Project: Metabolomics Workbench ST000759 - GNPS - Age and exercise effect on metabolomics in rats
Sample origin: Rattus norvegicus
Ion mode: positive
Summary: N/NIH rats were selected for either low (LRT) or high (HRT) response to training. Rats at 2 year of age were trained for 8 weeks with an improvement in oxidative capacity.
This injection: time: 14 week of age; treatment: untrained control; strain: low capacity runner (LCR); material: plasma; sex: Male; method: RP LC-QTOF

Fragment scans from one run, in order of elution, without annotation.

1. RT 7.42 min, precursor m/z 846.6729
[184.073:10.0, 788.615:100.0, 846.667:23.9]

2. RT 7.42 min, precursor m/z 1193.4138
[184.074:3.4, 627.533:1.3, 751.539:2.5, 762.585:2.2, 784.595:5.8, 785.581:2.5, 786.600:4.1, 787.589:1.7, 788.618:32.0, 789.622:3.4, 790.616:1.4, 808.580:4.3, 809.612:2.3, 810.598:43.8, 811.601:11.4, 812.607:6.2, 814.614:2.9, 833.662:1.5, 835.609:1.5, 835.674:1.3, 836.622:6.1, 1193.400:100.0]

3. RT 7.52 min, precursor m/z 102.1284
[57.072:1.3, 58.069:3.2, 60.048:52.7, 60.084:40.0, 74.100:2.2, 102.129:100.0]

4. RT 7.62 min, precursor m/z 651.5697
[59.064:30.8, 88.114:7.1, 261.118:6.1, 261.145:0.7, 296.296:1.4, 337.267:1.5, 339.285:0.8, 534.518:6.8, 552.520:7.4, 552.546:3.9, 564.402:3.0, 569.374:4.0, 601.531:4.1, 616.517:1.0, 616.541:1.6, 651.569:100.0]

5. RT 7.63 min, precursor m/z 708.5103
[439.204:3.2, 495.266:14.9, 551.327:23.5, 607.391:34.4, 663.454:65.7, 708.510:100.0]

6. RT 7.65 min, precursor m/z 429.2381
[149.095:10.0, 159.116:5.6, 163.112:14.4, 165.090:82.2, 177.090:8.8, 179.105:5.3, 187.156:3.7, 191.104:10.6, 201.125:7.3, 205.123:13.9, 215.144:7.7, 219.136:6.9, 233.155:6.1, 261.186:7.3, 275.199:4.5, 303.227:3.8, 317.247:5.5, 331.262:3.6, 387.357:5.0, 401.341:10.0, 411.360:3.6, 429.242:100.0]

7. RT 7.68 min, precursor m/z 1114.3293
[59.061:3.1, 805.095:3.4, 809.633:2.3, 809.671:1.1, 813.692:6.8, 814.685:4.5, 820.150:4.5, 821.627:3.4, 835.638:2.3, 835.663:14.5, 835.693:2.3, 836.658:4.6, 1097.561:5.3, 1114.336:100.0]

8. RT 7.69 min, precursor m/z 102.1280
[53.006:1.0, 57.073:1.3, 58.069:4.0, 60.048:45.1, 60.084:39.5, 74.098:1.9, 102.130:100.0]

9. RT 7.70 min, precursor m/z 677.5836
[59.064:20.9, 579.541:25.3, 677.580:100.0]

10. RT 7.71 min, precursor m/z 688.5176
[91.056:0.9, 131.069:0.7, 133.088:2.8, 177.105:0.6, 177.116:2.5, 221.134:1.7, 340.288:2.6, 341.316:1.2, 387.298:0.9, 388.293:0.9, 389.294:1.2, 415.246:1.3, 426.337:1.0, 503.305:9.6, 503.332:1.6, 653.545:11.2, 671.498:1.6, 671.554:10.0, 688.520:100.0]

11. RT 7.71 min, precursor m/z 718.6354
[100.115:27.4, 184.073:100.0, 185.076:15.0, 265.176:5.1, 319.196:16.7, 320.193:5.6, 327.276:5.6, 392.290:4.1, 577.543:38.7, 611.240:7.7, 700.582:8.3, 718.635:82.4]

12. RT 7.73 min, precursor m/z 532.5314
[55.021:2.4, 89.007:1.4, 89.059:6.1, 115.021:2.9, 143.016:21.7, 151.096:34.7, 161.030:2.2, 319.287:2.3, 329.211:24.6, 333.293:3.1, 347.221:4.9, 403.238:4.2, 515.357:8.3, 515.411:67.3, 532.528:100.0]

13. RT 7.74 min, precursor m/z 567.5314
[109.101:4.2, 149.131:14.6, 247.244:6.3, 265.254:81.4, 283.255:6.7, 283.265:47.1, 285.279:27.0, 413.254:65.0, 531.516:46.1, 549.509:46.9, 567.537:100.0]

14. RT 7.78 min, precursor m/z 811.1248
[125.003:5.7, 146.985:4.1, 184.074:73.4, 264.269:10.6, 605.532:6.1, 626.581:16.6, 627.584:81.8, 630.608:3.5, 652.596:7.2, 750.574:12.5, 751.530:7.2, 751.579:100.0, 777.603:3.9, 784.571:3.9, 786.571:6.4, 786.609:5.8, 787.634:3.0, 792.669:21.5, 792.714:4.0, 804.583:3.0, 808.577:14.5, 808.603:5.0]

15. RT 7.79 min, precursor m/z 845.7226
[184.074:19.8, 758.572:7.9, 786.575:6.3, 787.592:10.4, 787.666:100.0, 845.710:23.4]

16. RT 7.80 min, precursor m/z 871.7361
[184.073:15.6, 813.614:2.1, 813.684:100.0, 871.734:18.4]

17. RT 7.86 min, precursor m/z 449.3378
[59.064:74.7, 350.343:2.2, 419.314:1.9, 449.340:100.0]

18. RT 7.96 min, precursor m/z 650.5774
[88.113:10.3, 95.083:2.5, 100.116:9.8, 256.265:8.7, 264.271:3.1, 284.297:22.6, 327.293:6.9, 337.272:18.7, 339.295:36.9, 351.280:6.0, 351.296:9.5, 353.303:23.1, 363.288:4.9, 413.274:5.2, 551.552:35.1, 562.397:3.0, 563.404:42.8, 563.436:11.3, 577.506:3.1, 615.532:82.6, 633.547:20.9, 650.577:100.0]

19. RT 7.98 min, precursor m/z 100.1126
[53.041:2.7, 55.058:100.0, 58.066:3.5, 83.088:77.7, 100.115:94.9]

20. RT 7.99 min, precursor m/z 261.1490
[82.997:29.2, 98.975:100.0, 99.983:12.0, 140.005:14.2, 141.006:19.1, 141.039:57.1, 158.990:93.5, 159.031:29.6, 160.031:25.4, 201.061:42.6, 201.074:17.1]

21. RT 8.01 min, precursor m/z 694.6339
[579.530:100.0, 694.632:10.4]

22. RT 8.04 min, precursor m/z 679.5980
[59.063:16.1, 60.064:1.0, 88.112:1.2, 263.253:0.5, 289.130:0.6, 592.355:1.1, 643.525:1.1, 661.621:0.9, 661.643:2.9, 679.598:100.0]

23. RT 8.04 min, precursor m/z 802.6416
[125.000:3.7, 184.073:100.0, 185.076:30.6, 784.676:12.4, 800.117:5.8]

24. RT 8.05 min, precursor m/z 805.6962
[59.062:6.8, 184.072:100.0, 185.076:31.8, 186.076:37.0, 187.081:7.6, 413.267:35.3, 414.271:59.5, 415.271:40.7, 622.479:10.5, 746.477:30.5, 746.522:6.1, 762.589:10.8, 786.622:7.2, 787.618:12.5, 787.677:12.5, 801.694:15.8, 802.683:11.0, 802.711:7.9]

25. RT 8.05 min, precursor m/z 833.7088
[184.074:15.0, 649.516:1.4, 650.527:3.4, 650.585:1.7, 650.648:0.8, 653.664:1.1, 670.647:1.2, 671.664:1.4, 774.506:5.2, 774.569:1.6, 774.606:1.6, 774.640:0.9, 775.629:0.6, 804.126:1.0, 831.063:0.6, 833.701:100.0]

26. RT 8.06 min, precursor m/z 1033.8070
[413.266:35.2, 642.578:4.2, 643.525:100.0, 643.584:4.0, 1033.810:38.6]

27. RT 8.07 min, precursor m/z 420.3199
[86.100:2.5, 88.116:3.6, 100.115:1.6, 104.111:2.2, 109.100:2.9, 136.936:2.1, 149.024:2.9, 162.946:15.7, 180.951:2.0, 252.982:4.1, 264.263:4.1, 268.982:3.0, 297.006:6.9, 312.996:7.7, 319.184:2.0, 322.995:3.9, 325.020:2.0, 325.044:12.9, 337.072:2.7, 403.144:2.9, 411.317:19.8, 420.319:100.0]

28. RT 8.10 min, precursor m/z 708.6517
[59.063:3.0, 88.113:61.9, 191.099:1.5, 296.293:5.3, 369.338:4.5, 370.351:12.3, 371.367:4.3, 383.145:1.6, 495.267:11.5, 551.327:18.6, 551.350:1.5, 593.495:1.4, 593.518:2.0, 607.389:14.9, 628.504:2.1, 663.449:38.9, 667.265:2.9, 673.488:1.4, 690.656:8.5, 691.462:2.4, 691.486:9.6, 708.647:100.0]

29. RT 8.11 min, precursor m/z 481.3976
[88.114:45.3, 89.115:16.7, 89.123:3.0, 90.117:3.6, 132.133:5.9, 162.949:7.4, 184.066:7.0, 300.992:2.2, 356.224:7.3, 373.973:2.5, 411.815:13.0, 412.315:20.8, 420.327:11.8, 420.818:38.7, 421.328:100.0, 481.404:23.7]

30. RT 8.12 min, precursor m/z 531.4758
[86.097:4.7, 88.112:5.7, 101.057:2.0, 107.048:20.9, 121.063:6.7, 140.112:4.8, 149.060:32.3, 163.109:2.6, 167.072:29.7, 205.126:5.8, 219.177:6.0, 419.354:75.0, 471.294:2.2, 475.410:100.0, 531.479:96.7]

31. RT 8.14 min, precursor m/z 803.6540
[184.073:100.0, 185.076:24.4, 186.077:8.6, 413.266:87.9, 785.675:3.6, 801.123:3.7]

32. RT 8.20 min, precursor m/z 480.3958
[88.113:73.8, 89.116:31.1, 90.117:3.2, 162.945:2.1, 264.271:5.1, 281.050:2.1, 372.966:2.2, 411.311:3.5, 420.321:28.0, 420.350:1.9, 421.320:3.3, 463.446:1.5, 480.397:100.0]

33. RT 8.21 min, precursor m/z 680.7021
[88.114:5.7, 439.198:2.3, 495.268:16.4, 551.329:20.7, 593.599:4.6, 607.393:26.8, 663.454:100.0, 680.701:56.2]

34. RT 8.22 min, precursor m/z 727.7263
[59.064:8.8, 88.112:25.3, 141.095:3.8, 341.207:3.5, 357.213:3.6, 359.209:11.2, 425.338:3.9, 439.341:5.3, 439.364:5.3, 440.354:4.0, 453.358:79.6, 454.364:96.8, 481.402:8.3, 482.406:9.0, 551.490:11.9, 551.513:5.0, 552.497:26.3, 552.520:30.3, 640.601:11.2, 640.640:7.0, 668.665:9.8, 727.719:100.0]

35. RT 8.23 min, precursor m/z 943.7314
[59.064:5.3, 413.267:100.0, 553.371:13.8, 553.456:7.4, 553.468:5.2, 613.436:4.5, 614.447:6.5, 682.657:10.0, 778.594:4.4, 815.687:12.9, 837.656:6.3, 837.683:13.4, 838.688:4.7, 839.625:8.9, 842.652:6.6, 842.679:15.5, 856.669:7.2, 883.560:6.2, 908.693:9.0, 925.740:7.2, 926.641:5.3, 926.716:7.2]

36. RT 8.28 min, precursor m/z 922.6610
[575.506:1.3, 577.512:1.4, 654.605:3.4, 654.635:1.2, 694.618:1.6, 698.347:2.2, 699.342:1.6, 757.560:1.9, 778.574:1.8, 778.610:11.9, 781.627:2.0, 821.706:1.3, 834.607:1.2, 835.613:4.4, 837.683:59.1, 839.684:1.4, 840.670:1.4, 840.692:2.5, 860.665:4.1, 864.688:1.5, 905.512:6.3, 922.663:100.0]

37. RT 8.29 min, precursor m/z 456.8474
[162.950:11.3, 222.025:6.7, 264.265:4.5, 308.207:3.7, 406.335:5.6, 418.307:8.5, 418.324:10.7, 418.819:4.3, 426.821:15.0, 427.327:100.0, 427.838:29.3, 436.324:5.8]

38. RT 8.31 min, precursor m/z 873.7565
[184.073:13.5, 786.595:2.8, 815.701:100.0, 873.751:21.2]

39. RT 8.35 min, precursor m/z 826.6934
[184.073:26.6, 436.339:2.2, 654.613:9.0, 767.587:6.5, 778.605:23.0, 815.698:100.0, 816.706:3.2]

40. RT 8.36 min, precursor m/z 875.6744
[184.073:7.4, 185.077:1.1, 576.507:1.0, 578.519:1.3, 654.614:1.7, 692.598:1.1, 713.685:2.2, 778.608:3.3, 787.606:1.2, 788.616:14.5, 816.116:1.4, 816.595:5.1, 816.702:6.3, 817.705:47.4, 837.681:11.9, 845.662:8.6, 875.667:100.0]

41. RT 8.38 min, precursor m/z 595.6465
[59.063:4.5, 88.114:60.6, 310.308:2.4, 311.312:1.6, 325.324:1.5, 329.323:1.3, 457.344:1.8, 508.541:2.7, 535.470:3.6, 550.528:2.6, 560.552:1.3, 577.588:1.8, 578.479:5.3, 578.544:3.1, 578.639:1.6, 595.650:100.0]

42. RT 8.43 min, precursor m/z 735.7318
[88.113:33.3, 184.072:0.7, 264.269:3.3, 612.605:1.6, 630.617:19.6, 648.628:8.8, 735.733:100.0]

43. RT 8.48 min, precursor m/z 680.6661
[59.064:8.4, 264.269:1.7, 369.355:2.3, 381.302:1.1, 383.306:2.3, 407.317:3.0, 439.207:3.1, 495.268:12.3, 551.328:16.7, 575.508:2.6, 607.391:15.9, 645.593:2.5, 661.342:1.8, 662.656:1.1, 663.452:55.8, 663.549:1.1, 680.666:100.0]

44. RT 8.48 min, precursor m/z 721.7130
[59.063:5.2, 74.098:5.9, 184.074:11.2, 185.074:4.4, 252.269:3.6, 264.268:17.2, 288.271:3.1, 369.351:13.2, 370.357:32.6, 382.319:4.5, 451.215:4.9, 579.523:5.5, 580.534:100.0, 586.586:3.3, 604.605:67.9, 622.615:36.0, 630.614:25.3, 648.622:3.5, 661.516:3.5, 686.555:12.0]

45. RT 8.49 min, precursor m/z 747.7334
[184.073:3.4, 262.254:3.9, 264.270:12.5, 369.352:5.4, 370.355:6.5, 430.336:2.0, 612.602:8.7, 630.614:100.0, 648.630:25.4, 687.527:2.3, 712.577:2.2, 747.729:29.8]

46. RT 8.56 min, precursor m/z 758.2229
[147.066:1.8, 184.073:2.2, 207.033:1.7, 221.085:3.4, 266.999:0.8, 281.052:17.1, 295.104:1.0, 326.965:1.3, 341.018:7.4, 355.070:5.4, 415.037:5.5, 429.089:9.5, 475.007:0.5, 503.108:13.6, 741.192:0.7, 758.221:100.0]

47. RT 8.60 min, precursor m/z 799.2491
[59.063:8.4, 113.131:0.6, 149.023:4.7, 150.029:0.8, 167.033:1.3, 184.073:3.3, 261.149:1.3, 279.159:3.5, 280.168:1.2, 391.285:14.3, 392.286:13.9, 408.296:0.9, 740.560:0.6, 759.558:1.1, 760.573:1.0, 760.609:0.6, 769.167:0.8, 782.528:0.6, 782.559:2.8, 796.685:0.8, 799.247:100.0]

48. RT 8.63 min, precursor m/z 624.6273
[88.113:1.8, 266.281:1.8, 284.295:5.4, 337.275:5.7, 339.287:2.7, 340.357:3.1, 588.604:4.0, 589.556:17.4, 606.617:57.1, 607.399:1.2, 607.555:3.9, 607.577:1.7, 607.602:1.2, 624.628:100.0]

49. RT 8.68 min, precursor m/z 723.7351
[88.113:32.3, 264.269:2.8, 369.351:8.5, 370.355:10.8, 600.605:1.4, 618.618:19.1, 636.629:7.9, 663.445:0.8, 670.566:0.9, 688.571:1.1, 706.509:1.5, 706.580:0.8, 723.733:100.0]

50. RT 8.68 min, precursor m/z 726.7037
[59.063:9.0, 88.113:53.5, 89.115:2.7, 357.198:2.5, 358.205:1.5, 369.352:2.1, 370.353:3.2, 371.363:1.1, 453.349:2.6, 495.440:1.3, 543.488:1.8, 619.617:1.4, 621.603:1.2, 644.635:1.5, 650.673:1.9, 664.610:2.1, 666.492:2.1, 667.494:1.9, 668.628:2.2, 668.653:3.9, 709.603:2.5, 726.709:100.0]

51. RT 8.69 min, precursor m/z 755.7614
[88.113:19.7, 184.074:2.0, 365.123:1.5, 413.272:1.3, 451.501:3.3, 452.514:3.1, 453.367:1.7, 453.516:1.3, 468.361:1.1, 468.387:1.4, 481.390:2.3, 482.391:6.6, 524.478:1.2, 579.535:2.1, 580.531:2.7, 611.885:4.8, 642.640:1.8, 650.641:6.2, 668.655:21.2, 695.569:1.8, 737.611:2.9, 755.758:100.0]

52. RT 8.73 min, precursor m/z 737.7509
[59.063:4.7, 88.113:19.9, 102.129:4.4, 179.001:2.6, 180.000:1.5, 264.267:2.5, 413.269:1.4, 431.281:2.2, 432.284:5.9, 579.531:2.8, 614.614:1.1, 620.632:2.9, 632.636:10.9, 638.648:1.7, 650.635:3.5, 650.663:1.9, 677.572:1.1, 684.568:2.6, 702.582:20.8, 720.585:2.1, 720.622:1.6, 737.750:100.0]

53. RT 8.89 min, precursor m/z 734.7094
[59.063:10.2, 88.114:2.4, 184.072:32.2, 369.341:4.3, 435.366:3.1, 437.359:15.0, 463.368:7.4, 463.404:1.6, 491.414:5.7, 545.451:3.5, 549.331:1.7, 573.490:17.4, 593.585:2.4, 615.620:3.1, 615.639:4.6, 632.641:5.6, 633.636:44.6, 674.621:8.3, 698.634:3.9, 717.499:3.3, 717.610:2.3, 734.713:100.0]

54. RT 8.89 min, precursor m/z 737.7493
[88.114:47.9, 264.269:5.0, 614.626:2.6, 632.633:32.7, 650.643:13.4, 737.748:100.0]

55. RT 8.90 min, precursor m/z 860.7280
[184.074:2.0, 543.438:1.7, 545.444:1.6, 547.474:6.2, 549.470:1.7, 561.444:1.7, 563.463:11.1, 573.485:4.4, 575.499:1.7, 577.518:1.5, 587.476:2.9, 589.481:7.7, 601.517:15.3, 603.525:3.4, 615.496:3.7, 759.568:2.5, 765.490:1.8, 800.601:1.6, 825.698:15.4, 843.682:3.3, 843.708:5.1, 860.725:100.0]

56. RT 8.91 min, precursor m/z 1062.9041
[413.268:10.9, 672.627:100.0, 1062.904:54.8]

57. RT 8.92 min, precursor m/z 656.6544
[309.045:1.4, 313.272:1.8, 383.317:2.9, 383.347:0.7, 411.342:2.2, 439.378:12.6, 467.403:1.5, 495.445:2.9, 551.498:1.0, 591.374:2.6, 608.634:1.3, 621.416:0.5, 621.581:3.2, 638.646:0.6, 639.424:0.9, 639.574:0.6, 656.652:100.0]

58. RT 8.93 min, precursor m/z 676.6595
[252.268:2.8, 262.254:2.1, 264.268:29.1, 282.277:3.9, 290.285:4.7, 640.633:8.9, 658.647:100.0, 676.653:53.5]

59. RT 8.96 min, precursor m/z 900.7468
[184.073:2.6, 291.198:2.3, 575.502:3.4, 585.487:0.8, 599.503:1.1, 601.428:1.0, 601.465:0.9, 601.518:2.8, 603.463:7.1, 603.527:1.4, 627.464:8.3, 745.600:1.8, 793.526:1.1, 812.603:0.9, 812.631:0.8, 813.616:5.6, 813.668:1.8, 823.580:0.7, 837.669:0.8, 865.724:11.6, 883.699:24.3, 900.743:100.0]

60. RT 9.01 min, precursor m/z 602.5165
[88.114:32.3, 212.116:5.1, 385.319:2.4, 416.260:1.6, 417.235:2.1, 417.269:0.7, 542.255:0.8, 585.405:2.1, 602.517:100.0]
